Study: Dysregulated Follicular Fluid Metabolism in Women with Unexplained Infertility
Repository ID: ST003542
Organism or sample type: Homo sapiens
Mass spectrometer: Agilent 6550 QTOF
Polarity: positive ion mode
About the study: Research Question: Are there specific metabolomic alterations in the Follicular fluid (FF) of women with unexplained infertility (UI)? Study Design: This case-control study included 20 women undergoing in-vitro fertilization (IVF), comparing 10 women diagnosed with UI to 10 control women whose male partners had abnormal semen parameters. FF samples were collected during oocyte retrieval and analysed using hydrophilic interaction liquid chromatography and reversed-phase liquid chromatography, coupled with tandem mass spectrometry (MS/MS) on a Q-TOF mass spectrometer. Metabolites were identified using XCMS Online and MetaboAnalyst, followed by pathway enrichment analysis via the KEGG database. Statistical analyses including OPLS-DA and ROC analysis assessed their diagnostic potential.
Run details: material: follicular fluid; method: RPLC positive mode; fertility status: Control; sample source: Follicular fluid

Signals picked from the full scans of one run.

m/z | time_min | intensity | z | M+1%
410.4683 | 10.82 | 3.1e3 | - | -
803.6520 | 10.82 | 2.9e3 | - | -
523.4628 | 10.82 | 2.0e3 | - | -
700.5241 | 10.86 | 1.5e4 | - | -
707.5369 | 10.86 | 1.4e4 | - | -
599.4983 | 10.86 | 9.9e3 | 1 | 44
442.3505 | 10.86 | 9.8e3 | 1 | 35
779.5954 | 10.86 | 9.1e3 | - | -
610.6193 | 10.86 | 6.6e3 | - | -
826.5891 | 10.86 | 5.9e3 | 1 | 59
623.4990 | 10.86 | 5.6e3 | - | -
364.2582 | 10.86 | 3.4e3 | - | -
607.5034 | 10.86 | 2.5e3 | - | -
827.6541 | 10.86 | 2.2e3 | - | -
801.6379 | 10.86 | 2.1e3 | - | -
361.2705 | 10.86 | 1.4e3 | - | -
805.6138 | 10.92 | 1.5e4 | - | -
722.5243 | 10.92 | 1.4e4 | - | -
781.6114 | 10.92 | 1.3e4 | - | -
575.4982 | 10.92 | 1.0e4 | - | -
694.4906 | 10.92 | 7.8e3 | 1 | 50
746.5667 | 10.92 | 6.9e3 | - | -
601.5124 | 10.92 | 5.2e3 | - | -
854.5633 | 10.92 | 4.9e3 | 1 | 45
625.5131 | 10.92 | 3.6e3 | 1 | 44
970.7115 | 10.92 | 1.9e3 | - | -
612.5361 | 10.92 | 1.4e3 | - | -
506.5250 | 10.92 | 1.3e3 | - | -
407.3824 | 10.95 | 6.0e3 | 1 | 34
494.5250 | 10.95 | 6.0e3 | 1 | 37
828.5464 | 10.95 | 3.9e3 | - | -
313.2710 | 10.95 | 1.7e3 | - | -
339.2880 | 10.95 | 7.0e2 | - | -
438.4994 | 11.04 | 6.5e3 | 1 | 33
593.5921 | 11.04 | 1.3e3 | - | -
630.6125 | 11.04 | 1.2e3 | - | -
631.6083 | 11.04 | 9.4e2 | - | -
790.5680 | 11.11 | 1.3e4 | 1 | 49
299.2347 | 11.11 | 6.4e3 | 1 | 21
281.2244 | 11.11 | 2.5e3 | - | -
